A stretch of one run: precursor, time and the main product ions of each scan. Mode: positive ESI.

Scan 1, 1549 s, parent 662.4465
205.116: 10
247.196: 30
248.236: 13
255.232: 10
279.216: 19
290.753: 19
291.306: 84
292.309: 14
298.970: 14
335.230: 24
397.172: 15
495.483: 9
527.000: 13
551.363: 12
557.163: 8
573.285: 16
592.842: 10
595.205: 11
607.188: 33
614.957: 40
616.171: 10
617.181: 100

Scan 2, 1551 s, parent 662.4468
235.131: 22
247.164: 20
249.117: 15
291.290: 100
299.169: 23
335.220: 29
335.906: 23
412.277: 20
528.228: 16
551.175: 14
558.393: 23
579.471: 26
591.813: 20
592.590: 14
602.966: 14
607.056: 41
614.802: 17
616.094: 28
616.979: 100
617.501: 43
618.581: 21
622.289: 29

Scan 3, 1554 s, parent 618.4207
209.168: 19
221.068: 9
235.206: 7
247.276: 17
278.951: 7
291.175: 82
292.287: 16
316.280: 8
317.314: 12
335.167: 16
336.130: 7
359.068: 9
363.125: 13
413.485: 12
429.228: 9
447.126: 47
448.045: 7
485.109: 14
525.669: 12
535.366: 8
573.181: 100
574.236: 18

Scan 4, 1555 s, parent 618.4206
205.153: 6
221.214: 6
247.120: 21
270.946: 6
291.263: 65
292.283: 25
299.034: 9
319.025: 14
335.014: 8
362.880: 9
413.322: 6
447.120: 45
448.373: 8
469.245: 7
483.349: 8
549.856: 10
553.392: 14
572.050: 10
573.160: 100
574.208: 10
581.920: 9
591.397: 10

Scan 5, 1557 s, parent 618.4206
205.236: 7
235.115: 20
247.286: 33
291.200: 100
292.157: 35
317.195: 14
335.135: 28
336.194: 10
403.106: 15
433.101: 23
447.202: 57
449.314: 9
503.059: 11
548.868: 13
549.732: 9
550.664: 24
571.781: 13
572.845: 28
573.372: 90
574.135: 37
576.151: 11
581.358: 14

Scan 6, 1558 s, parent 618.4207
211.237: 29
247.307: 19
253.252: 13
255.126: 18
289.044: 22
291.204: 97
292.264: 41
299.035: 20
318.903: 13
334.714: 18
341.356: 25
362.939: 13
447.183: 59
501.408: 20
548.954: 23
551.719: 24
570.980: 18
573.165: 100
574.340: 50
576.777: 32
581.139: 24
582.525: 25

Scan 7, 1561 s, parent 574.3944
165.123: 9
177.087: 7
209.164: 27
235.072: 19
291.257: 50
315.305: 9
317.074: 18
318.031: 11
318.852: 60
319.819: 19
320.829: 5
335.016: 20
355.012: 8
403.142: 63
404.318: 15
505.963: 4
506.842: 8
528.472: 11
529.233: 100
530.369: 13
532.190: 6
533.864: 5

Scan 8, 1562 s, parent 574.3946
165.128: 6
191.118: 5
209.192: 13
235.278: 5
273.224: 7
291.231: 68
315.041: 17
317.011: 12
318.992: 47
319.956: 9
320.919: 7
335.213: 24
403.182: 66
404.159: 7
439.059: 6
440.737: 8
473.083: 5
485.434: 6
528.203: 5
529.130: 100
530.292: 16
531.928: 4

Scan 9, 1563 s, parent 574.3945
165.154: 6
177.195: 5
208.959: 16
233.289: 7
235.295: 4
247.251: 16
289.263: 7
291.128: 55
292.001: 7
303.095: 7
317.084: 21
318.835: 50
319.962: 12
321.151: 6
335.109: 19
403.178: 70
429.179: 4
438.888: 4
516.016: 5
527.956: 6
529.158: 100
530.479: 10

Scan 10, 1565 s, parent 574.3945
177.180: 7
209.163: 20
247.249: 9
279.100: 8
291.212: 45
292.350: 8
315.180: 9
316.956: 6
318.846: 62
319.980: 18
321.122: 7
335.241: 9
403.148: 57
404.134: 12
497.151: 7
506.841: 10
509.652: 9
528.364: 6
529.376: 100
530.165: 11
532.291: 8
545.410: 7

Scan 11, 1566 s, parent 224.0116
100.135: 18
149.105: 4
182.218: 12
182.924: 100

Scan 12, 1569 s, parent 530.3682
165.197: 12
209.021: 5
271.194: 4
291.289: 24
315.187: 5
335.180: 6
358.681: 14
359.213: 100
360.188: 22
485.266: 91
486.174: 10

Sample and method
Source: Thalassiosira pseudonana
Instrument: Thermo Scientific LTQ FT Ultra
Method: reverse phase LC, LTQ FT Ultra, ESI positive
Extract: 90:10 water:acetonitrile
Data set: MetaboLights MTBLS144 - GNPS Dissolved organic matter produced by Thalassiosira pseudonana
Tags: Thalassiosira pseudonana
Accession: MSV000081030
